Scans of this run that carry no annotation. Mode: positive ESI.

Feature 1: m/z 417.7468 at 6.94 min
BIG PEAKS (33-100%)	149.0219 152.1049 156.0353 165.1650 204.9853 323.1816 335.0786 336.9137 341.1574 343.1454 350.8876 366.1979 366.7046 415.2206

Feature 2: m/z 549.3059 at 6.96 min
BIG PEAKS (33-100%)	129.0885 166.0831 216.9287 248.0944 286.0915 324.8224 378.2469 432.2086 436.8885 486.0215 513.2997 527.4929 538.4923 546.9216

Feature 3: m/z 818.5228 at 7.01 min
BIG PEAKS (33-100%)	290.1717 390.2000 679.3437 694.3411 715.4440 716.4399
MID-SIZE PEAKS (8-33%)	678.3499 761.4424 815.5267

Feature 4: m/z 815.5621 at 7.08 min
BIG PEAKS (33-100%)	260.9338 262.9212 287.0616 288.0877 301.1816 315.1669 376.1864 390.1892 504.7721 668.8311 694.3518 764.1122 778.7334 813.4528

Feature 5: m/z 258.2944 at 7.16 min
BIG PEAKS (33-100%)	121.0981 133.0511 145.1250 160.0815 161.1333 165.1254 169.9753 196.9084 196.9615 217.9122 218.9741 224.2092 247.0363 256.2628

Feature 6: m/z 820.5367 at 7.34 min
BIG PEAKS (33-100%)	134.9979 226.9740 265.8728 695.3488 699.7607 702.2902 717.4560 750.7856 763.4636 817.4399 817.4964 818.3695 818.4677 818.5583

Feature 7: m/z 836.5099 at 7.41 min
BIG PEAKS (33-100%)	226.9501 430.9140 749.7191 772.4171 791.7586 832.4827 833.4971 834.4741
MID-SIZE PEAKS (8-33%)	364.2551 396.1365 714.7416 727.2684 759.6757 761.2783

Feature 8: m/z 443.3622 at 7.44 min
BIG PEAKS (33-100%)	90.9716 157.0043 220.9314 305.2165 315.9068 338.9084 349.9301 351.7194 363.3971 374.0597 390.9721 406.1899 440.4580 441.2185

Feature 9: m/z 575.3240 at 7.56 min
BIG PEAKS (33-100%)	138.0960 149.1009 154.0579 158.9680 166.0829 166.1105 216.9203 248.0909 328.9179 397.1272 495.3613 509.0932 518.1051 539.3077

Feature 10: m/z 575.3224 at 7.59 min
BIG PEAKS (33-100%)	166.0835 248.0876 404.2769 539.3075
MID-SIZE PEAKS (8-33%)	135.0399 138.0866 238.2198 252.2375 267.1587 386.1774 405.2787 492.9090 495.3717 540.3071

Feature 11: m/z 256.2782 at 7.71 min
BIG PEAKS (33-100%)	45.9019 122.0571 141.1248 145.8668 167.1046 197.0160 202.9843 207.9138 219.2126 232.9258 235.2981 239.1423 240.2637 249.1428

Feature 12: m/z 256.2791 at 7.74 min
BIG PEAKS (33-100%)	109.0977 113.1278 121.0982 140.1619 148.9309 176.1306 179.9611 187.0016 213.0392 213.9232 214.9162 217.1462 219.1775 254.2869

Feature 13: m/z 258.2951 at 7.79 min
BIG PEAKS (33-100%)	256.2627 256.2932
MID-SIZE PEAKS (8-33%)	98.0992 101.9488 107.0800 109.1017 124.1172 131.0011 146.9720 187.9741 198.9410 207.1742 240.2388 256.1688

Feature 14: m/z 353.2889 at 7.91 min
BIG PEAKS (33-100%)	114.0759 131.9604 139.1526 176.9130 211.2069 293.1843 293.9140 300.2052 311.1501 313.3114 331.2932 338.3311 350.7712 351.2262

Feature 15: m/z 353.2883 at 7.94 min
BIG PEAKS (33-100%)	109.0987 112.1119 120.9822 156.9195 261.1596 269.0797 273.1400 273.9232 287.1434 288.9186 289.2518 313.2861 338.0954 349.1884

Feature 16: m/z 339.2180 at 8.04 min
BIG PEAKS (33-100%)	257.8571 279.1915 336.3591 337.0980 337.2497
MID-SIZE PEAKS (8-33%)	156.1375 163.0770 229.1927 235.1151 292.1938 299.1573 300.9232 301.1857 311.1904

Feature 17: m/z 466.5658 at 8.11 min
BIG PEAKS (33-100%)	188.0997 242.2854 244.2784 265.9676 321.1845 336.0374 354.8571 356.1856 406.7506 422.8751 448.7282 463.2773 463.7712 464.2842

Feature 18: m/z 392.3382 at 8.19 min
BIG PEAKS (33-100%)	151.0389 209.0803 221.1112 232.9254 278.7464 324.8724 324.8956 349.1921 350.2790 353.8491 367.1618

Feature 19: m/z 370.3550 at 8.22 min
BIG PEAKS (33-100%)	338.3053 352.3200
MID-SIZE PEAKS (8-33%)	106.0846 339.3072 353.3176
SMALL PEAKS (0-8%)	92.0891 107.0852 128.0707 340.3090 354.3192

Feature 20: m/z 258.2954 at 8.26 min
BIG PEAKS (33-100%)	135.1668 145.1225 149.0739 201.1367 210.1582 214.9109 217.9531 218.1147 221.2209 232.1305 236.1210 256.2596 256.2936 256.3186

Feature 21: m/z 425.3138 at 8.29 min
BIG PEAKS (33-100%)	220.9311 288.9215 367.2228 383.1903 422.6795 423.2328
MID-SIZE PEAKS (8-33%)	122.0547 293.9001 357.1638 390.1291 392.1067 394.1017 403.8894 423.7797

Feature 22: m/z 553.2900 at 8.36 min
BIG PEAKS (33-100%)	164.9657 220.9399 229.1323 235.1272 245.2221 287.1397 288.9218 452.0995 466.5421 501.7636 505.2202 537.4774 549.8165 551.3486

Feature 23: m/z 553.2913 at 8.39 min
BIG PEAKS (33-100%)	226.9506 288.9188 352.8958 419.1861 551.3434
MID-SIZE PEAKS (8-33%)	201.0012 327.1977 396.8607 403.7977 417.3150 442.9456 486.8582 487.0312 509.8424

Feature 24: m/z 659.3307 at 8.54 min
BIG PEAKS (33-100%)	216.9260 226.9522 227.9568 291.2724 299.1752 345.2393 365.1401 545.3082 567.8073 636.0293 638.6371 644.0100 655.3958 657.3643

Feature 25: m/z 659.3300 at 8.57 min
BIG PEAKS (33-100%)	226.9494 339.2852 639.3370 657.3604
MID-SIZE PEAKS (8-33%)	107.9572 109.0935 219.1183 387.1986 436.2318 488.9926 498.4164 505.9003 511.0165 581.2457

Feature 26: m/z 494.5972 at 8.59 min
BIG PEAKS (33-100%)	226.9470 288.9193
MID-SIZE PEAKS (8-33%)	216.9261 220.9381 286.1020 288.9673 294.9286 301.1823 350.8857 424.9134 478.4306 479.3762 492.2837 492.7897

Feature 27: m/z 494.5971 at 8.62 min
BIG PEAKS (33-100%)	226.9495 242.2794 288.9237 321.2886 340.8529 377.8646 382.8368 454.9906 471.1235

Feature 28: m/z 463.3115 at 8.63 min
BIG PEAKS (33-100%)	158.9781 200.9423 234.8589 246.8550 247.9695 251.1262 253.1266 275.2161 286.8972 330.9895 354.1234 378.1316 390.2520 394.2253

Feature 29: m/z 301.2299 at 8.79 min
BIG PEAKS (33-100%)	257.2494 258.2484
MID-SIZE PEAKS (8-33%)	109.0998 138.1334 145.1226 199.0508 218.8946 220.9341 229.0300 240.2363 253.1202 258.2087 266.1492 296.1844

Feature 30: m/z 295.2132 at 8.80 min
BIG PEAKS (33-100%)	257.2460
MID-SIZE PEAKS (8-33%)	239.2394 275.2567 293.2451
SMALL PEAKS (0-8%)	57.9917 95.0832 103.0734 131.1091 139.1059 158.9629 160.1313 258.2459 259.2652 293.1948

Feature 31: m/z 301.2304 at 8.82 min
BIG PEAKS (33-100%)	257.2473 258.2486
MID-SIZE PEAKS (8-33%)	123.1282 126.1367 131.1046 204.0548 221.0761 243.1136 251.7162 259.2533 259.2845 276.2642 280.1544 299.1772

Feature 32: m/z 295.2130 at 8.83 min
BIG PEAKS (33-100%)	257.2450
MID-SIZE PEAKS (8-33%)	160.1305 239.2334 275.2552 293.2381
SMALL PEAKS (0-8%)	97.0848 103.0775 123.1216 142.1149 147.8785 149.0182 221.2281 248.8792 293.1221

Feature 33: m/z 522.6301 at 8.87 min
BIG PEAKS (33-100%)	278.2157 380.3175 381.2341 385.1496 388.2258 388.8628 410.3922 418.9234 441.2977 441.3729 469.2979 480.9198 519.3608 520.3728

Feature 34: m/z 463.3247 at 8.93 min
BIG PEAKS (33-100%)	112.9075 128.9506 164.0363 216.9258 249.1457 288.1486 326.8990 357.1478 437.3629 445.3659 460.2948 460.7774 461.0936 461.2774

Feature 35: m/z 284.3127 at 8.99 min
BIG PEAKS (33-100%)	116.1041 135.1180 139.1109 140.1144 143.1104 148.9282 149.1274 161.0849 163.1475 181.1595 195.1732 248.1004 265.2547 266.2597

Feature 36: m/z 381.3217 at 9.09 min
BIG PEAKS (33-100%)	109.0977 133.0993 175.9482 214.2405 269.8602 301.1459 305.2361 305.9084 310.9873 313.2024 338.3366 367.2540 367.3226 379.1862

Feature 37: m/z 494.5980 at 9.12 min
BIG PEAKS (33-100%)	144.0744 226.9573 288.7914 288.9233 381.2943 444.7410
MID-SIZE PEAKS (8-33%)	140.0841 242.2801 243.2782 305.1676 435.1770 435.2393 453.2176 474.4340

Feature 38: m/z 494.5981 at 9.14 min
BIG PEAKS (33-100%)	137.0686 171.0615 220.9339 226.9621 237.0169 288.9167 289.9083 289.9354 340.2390 381.2870 383.2959 424.3541 455.1237 457.1163

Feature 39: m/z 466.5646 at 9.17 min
BIG PEAKS (33-100%)	128.0390 129.9808 132.9383 207.0733 208.0425 265.9679 274.0871 283.1731 318.8947 445.8947 447.3542 463.7773 464.3124 465.0289

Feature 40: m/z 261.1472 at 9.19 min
BIG PEAKS (33-100%)	126.0873 131.0008 137.1011 144.0406 154.9631 199.1327 201.1055 208.1441 217.1486 220.9367 233.0865 258.2802 259.1090 259.2791

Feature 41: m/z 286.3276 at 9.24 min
BIG PEAKS (33-100%)	134.0354 187.1266 239.2036 266.2651 284.2897 284.3371

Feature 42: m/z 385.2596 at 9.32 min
BIG PEAKS (33-100%)	158.0529 179.1248 245.1156 252.8694 286.0979 295.2219 296.1973 331.3506 347.0530 364.2728 383.0226 383.2697 383.3089 383.4419

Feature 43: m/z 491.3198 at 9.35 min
BIG PEAKS (33-100%)	200.9445 209.0485 218.9265 226.9528 242.2886 272.6985 279.1862 288.9194 309.2342 318.8095 321.1700 361.1532 385.2343 420.2512

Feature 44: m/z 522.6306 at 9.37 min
BIG PEAKS (33-100%)	103.0409 173.1502 252.8855 479.2618 480.2590 498.6914 515.8505 517.3433 519.2117 519.3279 519.9314 520.2809 520.3308 520.5815

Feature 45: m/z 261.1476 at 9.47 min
BIG PEAKS (33-100%)	259.1186 259.2846
MID-SIZE PEAKS (8-33%)	157.0835 180.9487 181.0799 185.8976 188.9767 207.9506 219.0000 219.9052 220.9275 240.8867 253.9307 259.2240

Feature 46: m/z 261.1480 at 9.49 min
BIG PEAKS (33-100%)	87.0544 169.1300 259.0768 259.1107 259.2763
MID-SIZE PEAKS (8-33%)	173.9760 185.0790 188.9877 217.8793 241.2700 256.0474 258.2842 259.0178 259.2997

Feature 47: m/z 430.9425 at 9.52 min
BIG PEAKS (33-100%)	158.9615 226.9501
MID-SIZE PEAKS (8-33%)	227.9598 320.2826 320.8609 334.1100 362.9282 367.1352 397.2413 428.2412 428.3400 428.3936 429.1725 429.3190

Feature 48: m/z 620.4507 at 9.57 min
BIG PEAKS (33-100%)	200.9563 226.9487 233.1963 234.8556 254.1407 348.9102 363.2513 381.3115 473.9093 540.3373 584.8840 617.4348 617.9245 618.4688

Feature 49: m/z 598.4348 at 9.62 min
BIG PEAKS (33-100%)	133.0829 188.1049 226.9468 276.1537 336.2522 424.8987 516.9261 553.0399 587.4050 587.8898 595.3732 595.9180 596.3907 596.8761

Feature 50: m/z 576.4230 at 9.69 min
BIG PEAKS (33-100%)	133.0878 158.9577 226.9472 243.9365 260.8924 295.1989 306.9012 372.8705 435.2638 463.8633 565.4053 565.8975 573.9011 574.8718

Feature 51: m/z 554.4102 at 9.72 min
BIG PEAKS (33-100%)	146.0924 217.0778 226.9506 232.1299 342.1977 420.8819 485.8011 508.5490 509.9986 543.8787 551.3495 552.3611
MID-SIZE PEAKS (8-33%)	430.9094 509.5493

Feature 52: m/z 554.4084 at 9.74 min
BIG PEAKS (33-100%)	133.0849 200.9497 254.1523 352.9053 417.2361 420.8872 508.5390 524.3365 551.3493 551.5000 551.6327 552.3645 552.6317 552.7393

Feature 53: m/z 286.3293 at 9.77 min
BIG PEAKS (33-100%)	121.0934 128.1065 129.9831 148.9352 155.1760 161.0520 170.1617 201.1871 214.0506 220.9326 242.8554 243.0384 248.1724 284.2559

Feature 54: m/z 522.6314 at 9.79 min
BIG PEAKS (33-100%)	177.1195 184.8816 210.1148 288.9186 317.9009 320.8568 330.8439 388.8471 392.9766 447.3673 456.8317 485.7757 520.5773 520.7712

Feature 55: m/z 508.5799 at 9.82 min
BIG PEAKS (33-100%)	116.1085 155.0967 226.9500 288.9295 306.8912 327.2048 358.9177 359.7968 397.2770 428.8592 429.2797 444.8576 505.3240 506.3448

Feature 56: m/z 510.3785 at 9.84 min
BIG PEAKS (33-100%)	508.5501 508.5662
MID-SIZE PEAKS (8-33%)	507.3264 507.8058 508.3301 508.3696
SMALL PEAKS (0-8%)	100.0744 210.2359 232.1212 294.9451 306.8860 416.8799 430.2823 469.3183

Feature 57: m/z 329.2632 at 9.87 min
BIG PEAKS (33-100%)	285.2742 286.2771
MID-SIZE PEAKS (8-33%)	95.0829 111.1148 132.9910 141.1552 158.9649 160.9636 267.2589 268.2643 282.2762 285.8184 287.1895 287.2885

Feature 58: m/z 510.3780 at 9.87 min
BIG PEAKS (33-100%)	508.5463
MID-SIZE PEAKS (8-33%)	126.9714 246.7947 256.2544 306.9017 329.2413 334.8594 337.8416 397.2390 405.7872 406.3928 490.5418 499.3576 507.2384

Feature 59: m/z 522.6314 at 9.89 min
BIG PEAKS (33-100%)	133.0827 184.8863 247.1355 278.2576 373.1384 441.2665 452.2460 454.1908 463.8361 488.3318 513.5284 519.3157 520.5797
MID-SIZE PEAKS (8-33%)	250.9043

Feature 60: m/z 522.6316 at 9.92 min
BIG PEAKS (33-100%)	242.2943 320.8605 324.9761 340.9400 351.2143 388.8432 404.1211 407.8225 481.1801 488.3243 488.8400 503.2301 520.3489 520.5795

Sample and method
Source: Cyanobacteria
Mass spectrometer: maXis
Preparation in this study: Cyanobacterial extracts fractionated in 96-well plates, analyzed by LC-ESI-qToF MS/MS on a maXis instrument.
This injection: method: LC-ESI-qToF MS/MS, maXis
Dataset: Cyanobacteria
Repository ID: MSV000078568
